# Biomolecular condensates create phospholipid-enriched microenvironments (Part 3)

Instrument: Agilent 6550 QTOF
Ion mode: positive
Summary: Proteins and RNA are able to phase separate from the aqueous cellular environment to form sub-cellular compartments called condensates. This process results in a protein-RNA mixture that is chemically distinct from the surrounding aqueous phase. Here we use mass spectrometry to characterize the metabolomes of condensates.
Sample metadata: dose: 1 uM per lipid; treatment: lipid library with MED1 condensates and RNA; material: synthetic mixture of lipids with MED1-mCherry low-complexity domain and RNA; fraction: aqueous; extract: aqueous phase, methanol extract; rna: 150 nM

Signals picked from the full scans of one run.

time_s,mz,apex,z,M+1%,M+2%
113,267.120,2.1e4,-,-,-
113,352.231,1.9e4,-,-,-
113,253.213,1.8e4,-,-,-
113,291.261,1.7e4,-,-,-
113,314.093,1.6e4,-,-,-
114,255.157,4.4e4,-,-,-
114,109.100,1.5e4,-,-,-
114,721.093,1.5e4,-,-,-
114,393.056,1.1e4,-,-,-
115,187.071,3.8e4,-,-,-
115,189.087,3.4e4,-,-,-
115,89.034,3.0e4,-,-,-
115,329.096,2.6e4,-,-,-
115,371.074,2.5e4,-,-,-
115,272.186,2.3e4,-,-,-
115,267.230,1.5e4,-,-,-
115,688.520,1.3e4,-,-,-
115,249.108,1.1e4,-,-,-
115,372.238,1.0e4,-,-,-
116,321.127,4.4e4,-,-,-
116,131.081,3.7e4,-,-,-
116,192.085,2.4e4,-,-,-
116,129.063,2.1e4,-,-,-
116,492.388,2.0e4,-,-,-
116,268.065,1.9e4,-,-,-
116,211.168,1.9e4,-,-,-
116,169.086,1.8e4,-,-,-
116,215.127,1.4e4,-,-,-
116,273.205,1.3e4,-,-,-
116,199.095,1.3e4,-,-,-
116,137.095,1.2e4,-,-,-
116,235.168,1.1e4,-,-,-
116,196.046,1.1e4,-,-,-
116,118.084,1.0e4,-,-,-
117,321.130,4.3e4,-,-,-
117,209.152,3.3e4,-,-,-
117,287.193,2.8e4,-,-,-
117,283.263,2.7e4,-,-,-
117,213.184,2.6e4,-,-,-
117,195.136,2.6e4,-,-,-
117,279.158,2.4e4,-,-,-
117,243.157,2.2e4,-,-,-
117,246.170,1.9e4,-,-,-
117,370.223,1.8e4,-,-,-
117,287.222,1.7e4,-,-,-
117,254.211,1.6e4,-,-,-
117,121.050,1.6e4,-,-,-
117,243.196,1.5e4,-,-,-
117,372.316,1.4e4,-,-,-
117,208.095,1.4e4,-,-,-
117,165.090,1.4e4,-,-,-
117,259.192,1.3e4,-,-,-
117,209.184,1.3e4,-,-,-
117,197.115,1.3e4,-,-,-
117,274.202,1.2e4,-,-,-
117,281.209,1.1e4,-,-,-
117,295.262,1.1e4,-,-,-
118,255.231,3.8e4,-,-,-
118,241.215,3.7e4,-,-,-
118,255.194,3.4e4,-,-,-
118,241.182,3.2e4,-,-,-
118,371.314,3.1e4,-,-,-
118,283.263,2.9e4,-,-,-
118,256.084,2.8e4,-,-,-
118,279.160,2.6e4,-,-,-
118,213.149,2.6e4,-,-,-
118,271.225,2.5e4,-,-,-
118,263.231,2.4e4,-,-,-
118,173.082,2.2e4,-,-,-
118,370.258,2.1e4,-,-,-
118,332.183,1.9e4,-,-,-
118,203.105,1.9e4,-,-,-
118,277.249,1.9e4,-,-,-
118,161.095,1.8e4,-,-,-
118,111.044,1.8e4,-,-,-
118,341.269,1.7e4,-,-,-
118,181.122,1.7e4,-,-,-
118,167.106,1.6e4,-,-,-
118,89.069,1.6e4,-,-,-
118,355.285,1.5e4,-,-,-
118,338.233,1.4e4,-,-,-
118,239.199,1.4e4,-,-,-
118,225.183,1.4e4,-,-,-
118,197.117,1.3e4,-,-,-
118,327.077,1.3e4,-,-,-
118,185.117,1.3e4,-,-,-
118,305.270,1.2e4,-,-,-
118,232.154,1.2e4,-,-,-
118,256.159,1.2e4,-,-,-
118,238.178,1.2e4,-,-,-
118,265.214,1.2e4,-,-,-
118,228.227,1.2e4,-,-,-
118,279.267,1.1e4,-,-,-
118,242.215,1.0e4,-,-,-
118,297.207,1.0e4,-,-,-
118,269.175,1.0e4,-,-,-
118,172.133,1.0e4,-,-,-
118,253.143,9.8e3,-,-,-
118,303.268,9.7e3,-,-,-
118,200.128,9.5e3,-,-,-
118,216.124,9.3e3,-,-,-
118,218.138,9.3e3,-,-,-
118,230.140,9.3e3,-,-,-
118,240.195,9.1e3,-,-,-
118,323.294,9.0e3,-,-,-
119,269.246,4.2e4,1,25,-
119,225.146,4.1e4,-,-,-
119,219.135,4.1e4,-,-,-
119,335.329,3.7e4,-,-,-
119,297.241,3.6e4,1,25,-
119,241.179,3.5e4,-,-,-
119,223.203,3.2e4,-,-,-
119,391.283,3.1e4,1,38,-
119,307.298,3.1e4,-,-,-
119,283.226,2.9e4,-,-,-
119,297.277,2.9e4,-,-,-
119,254.172,2.8e4,-,-,-
119,285.241,2.8e4,-,-,-
119,272.222,2.5e4,-,-,-
119,291.263,2.5e4,-,-,-
119,149.059,2.5e4,-,-,-
119,285.205,2.5e4,-,-,-
119,213.146,2.4e4,-,-,-
119,273.171,2.4e4,-,-,-
119,257.174,2.3e4,-,-,-
119,266.173,2.1e4,-,-,-
119,311.295,2.1e4,-,-,-
119,323.186,2.0e4,-,-,-
119,313.156,1.9e4,-,-,-
119,167.104,1.9e4,-,-,-
119,223.168,1.9e4,-,-,-
119,349.345,1.9e4,-,-,-
119,229.143,1.9e4,-,-,-
119,183.100,1.9e4,-,-,-
119,171.137,1.8e4,-,-,-
119,265.178,1.8e4,-,-,-
119,278.180,1.8e4,-,-,-
119,95.082,1.7e4,-,-,-
119,301.239,1.7e4,-,-,-
119,199.168,1.7e4,-,-,-
119,325.309,1.7e4,-,-,-
119,181.120,1.7e4,-,-,-
119,329.270,1.6e4,-,-,-
119,259.155,1.6e4,-,-,-
119,300.255,1.5e4,-,-,-
119,249.219,1.5e4,-,-,-
119,302.239,1.4e4,-,-,-
119,220.141,1.4e4,-,-,-
119,275.162,1.4e4,-,-,-
119,261.241,1.4e4,-,-,-
119,289.247,1.4e4,-,-,-
119,217.106,1.4e4,-,-,-
119,197.153,1.4e4,-,-,-
119,185.116,1.3e4,-,-,-
119,473.264,1.3e4,-,-,-
119,342.303,1.3e4,-,-,-
119,353.304,1.3e4,-,-,-
119,269.138,1.2e4,-,-,-
119,374.291,1.2e4,-,-,-
119,250.180,1.2e4,-,-,-
119,358.296,1.2e4,-,-,-
119,283.189,1.2e4,-,-,-
119,360.274,1.2e4,-,-,-
119,193.121,1.2e4,-,-,-
119,265.251,1.2e4,-,-,-
119,202.142,1.1e4,-,-,-
119,241.144,1.1e4,-,-,-
119,213.113,1.1e4,-,-,-
119,284.226,1.1e4,-,-,-
119,367.319,1.1e4,-,-,-
119,171.102,1.1e4,-,-,-
119,298.202,1.0e4,-,-,-
119,235.131,1.0e4,-,-,-
119,402.321,1.0e4,-,-,-
119,185.153,1.0e4,-,-,-
119,302.197,1.0e4,-,-,-
119,201.110,1.0e4,-,-,-
119,275.255,9.8e3,-,-,-
119,281.174,9.8e3,-,-,-
119,111.080,9.8e3,-,-,-
119,182.080,9.5e3,-,-,-
119,400.343,8.7e3,-,-,-
119,207.135,8.6e3,-,-,-
119,300.219,8.0e3,-,-,-
120,227.197,4.1e4,-,-,-
120,269.210,3.9e4,-,-,-
120,353.232,3.7e4,-,-,-
120,313.273,3.3e4,-,-,-
120,207.065,2.9e4,-,-,-
120,271.190,2.6e4,-,-,-
120,285.207,2.6e4,-,-,-
120,327.288,2.5e4,-,-,-
120,313.236,2.5e4,-,-,-
120,432.238,2.4e4,-,-,-
120,239.153,2.2e4,-,-,-
120,342.226,2.2e4,-,-,-
120,325.272,2.1e4,-,-,-
120,243.159,2.0e4,-,-,-
120,267.194,2.0e4,-,-,-
120,355.320,1.9e4,-,-,-
120,253.215,1.9e4,-,-,-
120,211.131,1.9e4,-,-,-
120,327.254,1.8e4,-,-,-
120,251.197,1.8e4,-,-,-
120,314.272,1.8e4,-,-,-
120,307.201,1.7e4,-,-,-
120,258.207,1.7e4,-,-,-
120,279.230,1.5e4,-,-,-
120,328.286,1.5e4,-,-,-
120,363.361,1.5e4,-,-,-
120,253.179,1.4e4,-,-,-
120,256.262,1.4e4,-,-,-
120,255.124,1.4e4,-,-,-
120,155.070,1.3e4,-,-,-
120,254.140,1.3e4,-,-,-
120,256.194,1.3e4,-,-,-
120,346.258,1.3e4,-,-,-
120,219.102,1.3e4,-,-,-
120,322.294,1.3e4,-,-,-
120,227.128,1.2e4,-,-,-
120,249.221,1.2e4,-,-,-
120,195.101,1.2e4,-,-,-
120,356.318,1.2e4,-,-,-
120,370.334,1.2e4,-,-,-
120,369.301,1.2e4,-,-,-
120,205.085,1.1e4,-,-,-
120,261.239,1.1e4,-,-,-
120,332.242,1.1e4,-,-,-
120,298.277,1.1e4,-,-,-
120,179.106,1.1e4,-,-,-
120,706.452,1.1e4,-,-,-
120,123.044,1.0e4,-,-,-
120,583.414,1.0e4,-,-,-
120,252.120,9.9e3,-,-,-
120,383.318,9.6e3,-,-,-
120,384.349,9.4e3,-,-,-
120,413.360,8.0e3,-,-,-
121,165.053,4.3e4,-,-,-
121,313.271,3.5e4,-,-,-
121,299.257,3.1e4,-,-,-
121,311.255,2.6e4,-,-,-
121,236.127,2.2e4,-,-,-
121,299.223,2.0e4,-,-,-
121,198.184,2.0e4,-,-,-
121,339.287,1.8e4,-,-,-
121,267.158,1.8e4,-,-,-
121,341.196,1.7e4,-,-,-
121,199.133,1.7e4,-,-,-
121,421.335,1.6e4,-,-,-
121,342.193,1.5e4,-,-,-
121,369.336,1.5e4,-,-,-
121,357.295,1.4e4,-,-,-
121,250.131,1.2e4,-,-,-
121,355.231,1.2e4,-,-,-
121,386.327,1.1e4,-,-,-
121,270.170,1.1e4,-,-,-
121,388.305,1.0e4,-,-,-
121,307.261,9.9e3,-,-,-
121,367.357,9.7e3,-,-,-
121,382.988,8.7e3,-,-,-
121,141.090,8.7e3,-,-,-
121,210.155,8.5e3,-,-,-
122,301.140,2.2e4,-,-,-
122,267.229,1.8e4,-,-,-
122,256.229,1.2e4,-,-,-
122,569.435,1.1e4,-,-,-
122,399.345,9.9e3,-,-,-
122,381.335,8.6e3,-,-,-
123,312.189,3.8e4,-,-,-
123,148.060,3.4e4,-,-,-
123,230.175,3.0e4,-,-,-
123,309.171,2.3e4,-,-,-
123,328.211,1.8e4,-,-,-
123,536.415,1.6e4,-,-,-
123,227.052,1.5e4,-,-,-
123,286.239,1.4e4,-,-,-
123,330.264,1.3e4,-,-,-
123,383.352,1.2e4,-,-,-
123,301.206,1.2e4,-,-,-
123,243.123,1.2e4,-,-,-
123,385.329,1.1e4,-,-,-
123,935.644,1.1e4,-,-,-
123,684.562,1.1e4,-,-,-
123,397.368,1.0e4,-,-,-
123,411.375,9.5e3,-,-,-
123,902.394,8.2e3,-,-,-
123,397.333,8.2e3,-,-,-
123,344.207,8.0e3,-,-,-
124,212.164,3.6e4,-,-,-
124,341.304,2.5e4,-,-,-
124,346.009,2.3e4,-,-,-
124,794.635,2.0e4,-,-,-
124,265.181,1.8e4,-,-,-
124,285.133,1.4e4,-,-,-
124,214.120,1.2e4,-,-,-
124,224.128,1.0e4,-,-,-
124,381.372,7.9e3,-,-,-
125,289.139,3.7e4,-,-,-
125,312.211,2.9e4,-,-,-
125,383.983,2.2e4,-,-,-
125,367.991,1.9e4,-,-,-
125,832.636,1.8e4,1,52,-
125,585.430,1.6e4,-,-,-
125,114.091,1.3e4,-,-,-
125,318.086,9.1e3,-,-,-
125,556.441,9.0e3,-,-,-
126,264.145,1.3e4,-,-,-
126,353.340,1.2e4,-,-,-
126,287.225,1.1e4,-,-,-
127,122.096,2.3e4,-,-,-
127,218.103,1.2e4,-,-,-
127,604.472,1.0e4,-,-,-
127,232.158,9.3e3,-,-,-
127,273.208,9.2e3,-,-,-
127,261.169,8.9e3,-,-,-
128,934.640,1.9e4,-,-,-
128,166.096,1.2e4,-,-,-
128,308.283,1.2e4,-,-,-
128,328.287,1.1e4,-,-,-
128,427.377,1.0e4,-,-,-
128,235.205,7.8e3,-,-,-
128,586.435,7.5e3,-,-,-
129,176.091,2.2e4,-,-,-
129,256.121,1.9e4,-,-,-
129,287.125,1.2e4,-,-,-
129,600.467,1.0e4,-,-,-
129,676.469,8.4e3,-,-,-
129,355.255,8.0e3,-,-,-
129,205.085,7.1e3,-,-,-
130,221.084,1.1e4,-,-,-
130,221.175,1.1e4,-,-,-
130,414.286,1.0e4,-,-,-
130,411.384,7.9e3,-,-,-
130,256.155,7.0e3,-,-,-
131,202.107,9.1e3,-,-,-
131,395.387,9.0e3,-,-,-
131,196.047,8.5e3,-,-,-
131,678.479,7.6e3,-,-,-
131,200.130,7.4e3,-,-,-
132,610.123,1.2e4,-,-,-
132,269.976,1.0e4,-,-,-
132,700.557,9.9e3,-,-,-
132,242.182,8.4e3,-,-,-
132,173.090,6.8e3,-,-,-
133,904.693,3.3e4,1,55,-
133,140.012,1.1e4,-,-,-
133,268.014,8.0e3,-,-,-
133,230.117,7.9e3,-,-,-
134,461.363,1.0e4,-,-,-
134,250.131,7.9e3,-,-,-
134,428.375,6.5e3,-,-,-
135,224.164,2.0e4,-,-,-
135,488.409,1.5e4,-,-,-
135,373.950,9.2e3,-,-,-
135,64.015,8.2e3,-,-,-
135,138.091,6.6e3,-,-,-
135,233.190,1.1e4,-,-,-
135,229.179,9.9e3,-,-,-
135,383.256,7.6e3,-,-,-
135,660.514,7.3e3,-,-,-
136,791.592,1.8e4,-,-,-
136,158.082,1.6e4,-,-,-
136,252.121,1.1e4,-,-,-
136,228.137,1.1e4,-,-,-
136,417.961,1.1e4,-,-,-
136,191.090,8.7e3,-,-,-
136,295.972,8.1e3,-,-,-
136,524.537,6.7e3,-,-,-
136,861.670,6.3e3,-,-,-
138,354.285,1.4e4,-,-,-
138,249.220,1.1e4,-,-,-
138,35.058,1.1e4,-,-,-
138,580.442,9.7e3,-,-,-
138,261.166,7.0e3,-,-,-
138,190.106,6.4e3,-,-,-
138,313.983,1.7e4,-,-,-
138,376.339,9.9e3,-,-,-
138,388.394,9.2e3,-,-,-
138,644.494,8.9e3,-,-,-
138,722.506,7.8e3,-,-,-
138,344.208,7.0e3,-,-,-
140,222.148,2.4e4,-,-,-
140,550.628,1.3e4,-,-,-
140,372.350,8.7e3,-,-,-
140,440.445,8.5e3,-,-,-
140,71.036,6.7e3,-,-,-
140,346.346,2.0e4,-,-,-
140,359.315,1.8e4,-,-,-
140,223.168,1.1e4,-,-,-
141,209.169,3.3e4,-,-,-
141,234.185,2.3e4,-,-,-
141,876.662,1.4e4,1,57,-
141,744.583,1.2e4,-,-,-
141,402.408,9.0e3,-,-,-
141,496.507,7.5e3,-,-,-
141,614.572,6.4e3,-,-,-
141,327.207,5.6e3,-,-,-
142,318.315,3.8e4,-,-,-
142,538.443,1.8e4,-,-,-
142,374.377,1.2e4,-,-,-
